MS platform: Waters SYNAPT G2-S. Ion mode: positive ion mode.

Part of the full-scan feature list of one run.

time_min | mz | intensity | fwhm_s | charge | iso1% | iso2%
8.57 | 440.153 | 6.4e2 | 42 | - | - | -
8.59 | 439.146 | 8.6e2 | 57 | - | - | -
8.60 | 329.230 | 1.9e3 | 5 | - | - | -
8.60 | 213.889 | 9.4e2 | 91 | - | - | -
8.60 | 124.087 | 4.7e2 | 8 | - | - | -
8.62 | 272.294 | 9.8e2 | 8 | - | - | -
8.62 | 1101.615 | 7.0e2 | 11 | - | - | -
8.64 | 669.887 | 1.1e3 | 6 | 2 | 71 | -
8.64 | 465.208 | 1.1e3 | 38 | - | - | -
8.64 | 645.398 | 8.7e2 | 5 | 2 | 86 | -
8.64 | 419.231 | 6.8e2 | 7 | - | - | -
8.64 | 672.367 | 6.4e2 | 5 | - | - | -
8.66 | 603.851 | 2.4e3 | 7 | 2 | 68 | -
8.66 | 584.315 | 2.4e3 | 7 | 2 | 60 | -
8.66 | 562.302 | 2.1e3 | 8 | 2 | 65 | -
8.66 | 557.346 | 2.0e3 | 6 | 2 | 63 | -
8.66 | 625.864 | 2.0e3 | 8 | 2 | 80 | -
8.66 | 606.328 | 1.7e3 | 7 | 2 | 70 | -
8.66 | 579.360 | 1.6e3 | 8 | 2 | 78 | -
8.66 | 592.302 | 1.6e3 | 9 | - | - | -
8.66 | 647.876 | 1.6e3 | 6 | 2 | 79 | -
8.66 | 570.288 | 1.4e3 | 8 | 2 | 63 | -
8.66 | 628.342 | 1.4e3 | 5 | 2 | 58 | -
8.66 | 614.314 | 1.3e3 | 5 | 2 | 62 | -
8.66 | 601.373 | 1.2e3 | 7 | - | - | -
8.66 | 589.824 | 1.1e3 | 7 | - | - | -
8.66 | 636.328 | 1.0e3 | 5 | - | - | -
8.66 | 650.354 | 1.0e3 | 6 | 2 | 79 | -
8.66 | 633.851 | 8.2e2 | 4 | - | - | -
8.66 | 658.340 | 7.7e2 | 5 | - | - | -
8.66 | 439.204 | 7.7e2 | 5 | - | - | -
8.66 | 611.838 | 7.6e2 | 5 | - | - | -
8.66 | 667.410 | 6.9e2 | 6 | - | - | -
8.66 | 623.887 | 6.6e2 | 4 | - | - | -
8.66 | 655.863 | 5.9e2 | 5 | - | - | -
8.66 | 420.187 | 5.7e2 | 30 | - | - | -
8.67 | 504.249 | 2.3e3 | 7 | 2 | 56 | -
8.67 | 535.333 | 2.2e3 | 7 | 2 | 63 | -
8.67 | 513.320 | 2.1e3 | 8 | 2 | 74 | -
8.67 | 526.263 | 2.0e3 | 7 | 2 | 58 | -
8.67 | 548.275 | 1.8e3 | 7 | - | - | -
8.67 | 523.786 | 1.7e3 | 6 | 2 | 46 | -
8.67 | 501.772 | 1.7e3 | 7 | 2 | 64 | -
8.67 | 964.581 | 1.6e3 | 6 | - | - | -
8.67 | 249.182 | 1.5e3 | 7 | - | - | -
8.67 | 969.538 | 1.5e3 | 6 | 1 | 67 | -
8.67 | 1013.565 | 1.4e3 | 5 | - | - | -
8.67 | 567.811 | 1.4e3 | 7 | - | - | -
8.67 | 545.798 | 1.4e3 | 7 | 2 | 62 | -
8.67 | 985.513 | 1.3e3 | 7 | - | - | -
8.67 | 482.794 | 1.2e3 | 7 | - | - | -
8.67 | 153.127 | 1.1e3 | 8 | - | - | -
8.67 | 526.820 | 1.0e3 | 6 | - | - | -
8.67 | 493.257 | 1.0e3 | 6 | - | - | -
8.67 | 504.808 | 1.0e3 | 6 | - | - | -
8.67 | 485.271 | 9.2e2 | 7 | - | - | -
8.67 | 515.270 | 8.9e2 | 5 | - | - | -
8.67 | 507.287 | 8.4e2 | 9 | - | - | -
8.67 | 468.169 | 8.3e2 | 70 | - | - | -
8.67 | 1057.589 | 7.9e2 | 6 | - | - | -
8.70 | 405.733 | 2.6e3 | 7 | - | - | -
8.70 | 920.554 | 2.5e3 | 6 | 1 | 43 | -
8.70 | 416.198 | 2.3e3 | 7 | - | - | -
8.70 | 925.510 | 2.3e3 | 7 | 1 | 52 | -
8.70 | 482.237 | 2.3e3 | 8 | 2 | 62 | -
8.70 | 815.477 | 2.2e3 | 5 | 1 | 61 | -
8.70 | 469.294 | 2.2e3 | 6 | - | - | -
8.70 | 405.202 | 2.0e3 | 6 | - | - | -
8.70 | 941.486 | 1.9e3 | 6 | 1 | 54 | -
8.70 | 427.216 | 1.8e3 | 5 | - | - | -
8.70 | 447.281 | 1.6e3 | 5 | - | - | -
8.70 | 479.759 | 1.5e3 | 6 | - | - | -
8.70 | 449.230 | 1.5e3 | 6 | - | - | -
8.70 | 457.746 | 1.3e3 | 6 | - | - | -
8.70 | 460.782 | 1.2e3 | 6 | - | - | -
8.70 | 733.396 | 1.2e3 | 7 | - | - | -
8.70 | 438.767 | 1.2e3 | 7 | - | - | -
8.70 | 471.243 | 1.1e3 | 6 | - | - | -
8.70 | 689.369 | 1.1e3 | 7 | - | - | -
8.70 | 463.263 | 1.0e3 | 8 | - | - | -
8.70 | 419.237 | 9.3e2 | 5 | - | - | -
8.70 | 441.243 | 9.2e2 | 6 | - | - | -
8.70 | 461.220 | 5.9e2 | 6 | - | - | -
8.72 | 386.197 | 2.5e3 | 6 | 2 | 35 | -
8.72 | 568.346 | 2.4e3 | 6 | - | - | -
8.72 | 400.341 | 2.2e3 | 7 | 1 | 23 | -
8.72 | 639.372 | 2.2e3 | 5 | - | - | -
8.72 | 633.301 | 2.1e3 | 6 | - | - | -
8.72 | 595.345 | 1.8e3 | 6 | - | - | -
8.72 | 383.189 | 1.5e3 | 7 | - | - | -
8.72 | 424.182 | 1.5e3 | 48 | - | - | -
8.72 | 551.318 | 1.1e3 | 6 | - | - | -
8.73 | 241.884 | 2.2e3 | 112 | - | - | -
8.73 | 529.276 | 1.8e3 | 7 | - | - | -
8.73 | 241.177 | 1.8e3 | 4 | - | - | -
8.73 | 485.251 | 1.7e3 | 6 | - | - | -
8.73 | 422.144 | 1.6e3 | 51 | - | - | -
8.73 | 524.320 | 1.4e3 | 7 | - | - | -
8.73 | 441.225 | 1.0e3 | 6 | - | - | -
8.73 | 146.961 | 4.8e2 | 12 | - | - | -
8.75 | 301.177 | 1.5e3 | 4 | - | - | -
8.75 | 225.911 | 5.5e2 | 56 | - | - | -
8.77 | 329.229 | 2.0e3 | 4 | - | - | -
8.77 | 388.341 | 1.3e3 | 6 | - | - | -
8.78 | 268.099 | 7.1e2 | 5 | - | - | -
8.80 | 309.183 | 1.9e3 | 7 | - | - | -
8.80 | 253.215 | 1.8e3 | 6 | - | - | -
8.80 | 466.173 | 1.7e3 | 79 | - | - | -
8.80 | 135.117 | 1.1e3 | 14 | - | - | -
8.80 | 408.170 | 4.6e2 | 18 | - | - | -
8.80 | 187.126 | 4.3e2 | 8 | - | - | -
8.80 | 461.175 | 4.2e2 | 13 | - | - | -
8.82 | 186.184 | 1.5e3 | 13 | - | - | -
8.82 | 237.146 | 1.3e3 | 9 | - | - | -
8.82 | 140.961 | 4.6e2 | 9 | - | - | -
8.82 | 125.965 | 4.2e2 | 8 | - | - | -
8.85 | 464.173 | 1.8e3 | 47 | - | - | -
8.85 | 397.234 | 1.3e3 | 6 | - | - | -
8.85 | 184.002 | 5.4e2 | 13 | - | - | -
8.85 | 1099.488 | 4.0e2 | 12 | - | - | -
8.86 | 462.173 | 1.2e3 | 58 | - | - | -
8.86 | 407.174 | 1.1e3 | 53 | - | - | -
8.86 | 171.099 | 5.2e2 | 9 | - | - | -
8.86 | 421.147 | 4.5e2 | 22 | - | - | -
8.88 | 423.146 | 4.9e2 | 10 | - | - | -
8.88 | 118.065 | 4.7e2 | 7 | - | - | -
8.88 | 240.887 | 3.8e2 | 13 | - | - | -
8.90 | 209.154 | 8.7e2 | 5 | - | - | -
8.90 | 307.187 | 6.3e2 | 9 | - | - | -
8.90 | 403.109 | 4.2e2 | 18 | - | - | -
8.91 | 344.315 | 2.4e3 | 4 | - | - | -
8.91 | 388.340 | 1.8e3 | 4 | - | - | -
8.91 | 371.162 | 1.7e3 | 77 | - | - | -
8.91 | 469.165 | 6.4e2 | 74 | - | - | -
8.93 | 283.187 | 1.2e3 | 9 | - | - | -
8.95 | 283.262 | 8.6e2 | 5 | - | - | -
8.95 | 1100.547 | 6.9e2 | 8 | - | - | -
8.97 | 354.284 | 2.3e3 | 5 | - | - | -
8.97 | 375.213 | 2.0e3 | 5 | - | - | -
8.97 | 504.173 | 4.9e2 | 19 | - | - | -
8.99 | 436.344 | 5.2e2 | 15 | - | - | -
9.01 | 242.885 | 4.5e2 | 13 | - | - | -
9.01 | 124.956 | 4.2e2 | 25 | - | - | -
9.04 | 339.250 | 1.5e3 | 8 | - | - | -
9.04 | 255.193 | 1.4e3 | 7 | - | - | -
9.04 | 380.219 | 1.1e3 | 11 | - | - | -
9.04 | 251.162 | 1.1e3 | 20 | - | - | -
9.04 | 364.245 | 1.1e3 | 10 | - | - | -
9.04 | 295.225 | 7.1e2 | 16 | - | - | -
9.06 | 273.109 | 2.5e3 | 4 | - | - | -
9.06 | 257.150 | 2.0e3 | 4 | - | - | -
9.06 | 112.967 | 1.1e3 | 100 | - | - | -
9.08 | 428.372 | 1.6e3 | 7 | - | - | -
9.10 | 271.187 | 1.1e3 | 5 | - | - | -
9.10 | 130.952 | 4.6e2 | 38 | - | - | -
9.10 | 142.986 | 4.2e2 | 16 | - | - | -
9.11 | 305.208 | 6.3e2 | 14 | - | - | -
9.11 | 237.221 | 5.2e2 | 6 | - | - | -
9.14 | 267.156 | 7.8e2 | 9 | - | - | -
9.14 | 150.112 | 4.6e2 | 25 | - | - | -
9.16 | 301.140 | 9.4e2 | 9 | - | - | -
9.16 | 140.951 | 5.0e2 | 26 | - | - | -
9.16 | 1169.283 | 4.2e2 | 10 | - | - | -
9.16 | 253.141 | 4.2e2 | 4 | - | - | -
9.17 | 140.962 | 4.4e2 | 8 | - | - | -
9.21 | 419.167 | 5.0e2 | 20 | - | - | -
9.24 | 429.239 | 4.6e2 | 18 | - | - | -
9.26 | 372.347 | 1.6e3 | 5 | - | - | -
9.26 | 416.372 | 1.6e3 | 5 | - | - | -
9.26 | 453.342 | 4.3e2 | 73 | - | - | -
9.26 | 481.182 | 4.0e2 | 17 | - | - | -
9.30 | 437.139 | 1.2e3 | 44 | - | - | -
9.30 | 265.177 | 6.9e2 | 20 | - | - | -
9.30 | 261.130 | 6.3e2 | 57 | - | - | -
9.30 | 435.139 | 6.0e2 | 39 | - | - | -
9.32 | 133.065 | 2.6e3 | 4 | - | - | -
9.32 | 177.127 | 2.5e3 | 7 | - | - | -
9.32 | 163.112 | 2.3e3 | 4 | - | - | -
9.32 | 176.119 | 2.1e3 | 4 | - | - | -
9.34 | 721.919 | 2.3e3 | 5 | 2 | 88 | -
9.34 | 312.362 | 1.5e3 | 4 | - | - | -
9.34 | 729.907 | 1.3e3 | 5 | 2 | 90 | -
9.34 | 732.385 | 1.3e3 | 5 | 2 | 81 | -
9.34 | 318.240 | 1.2e3 | 9 | - | - | -
9.34 | 743.933 | 1.2e3 | 5 | 2 | 92 | -
9.34 | 209.153 | 1.1e3 | 4 | - | - | -
9.34 | 334.214 | 8.5e2 | 10 | - | - | -
9.34 | 741.457 | 8.1e2 | 5 | 2 | 97 | -
9.34 | 296.257 | 5.7e2 | 8 | - | - | -
9.34 | 263.198 | 3.9e2 | 12 | - | - | -
9.35 | 675.417 | 2.4e3 | 5 | 2 | 74 | -
9.35 | 702.385 | 2.1e3 | 5 | 2 | 95 | -
9.35 | 697.430 | 2.1e3 | 5 | 2 | 95 | -
9.35 | 707.894 | 1.8e3 | 6 | 2 | 84 | -
9.35 | 710.370 | 1.7e3 | 6 | 2 | 90 | -
9.35 | 719.445 | 1.2e3 | 6 | 2 | 96 | -
9.35 | 724.399 | 1.1e3 | 5 | 2 | 87 | -
9.35 | 636.378 | 5.2e2 | 4 | - | - | -
9.35 | 302.078 | 5.0e2 | 40 | - | - | -
9.37 | 658.360 | 2.5e3 | 6 | 2 | 76 | -
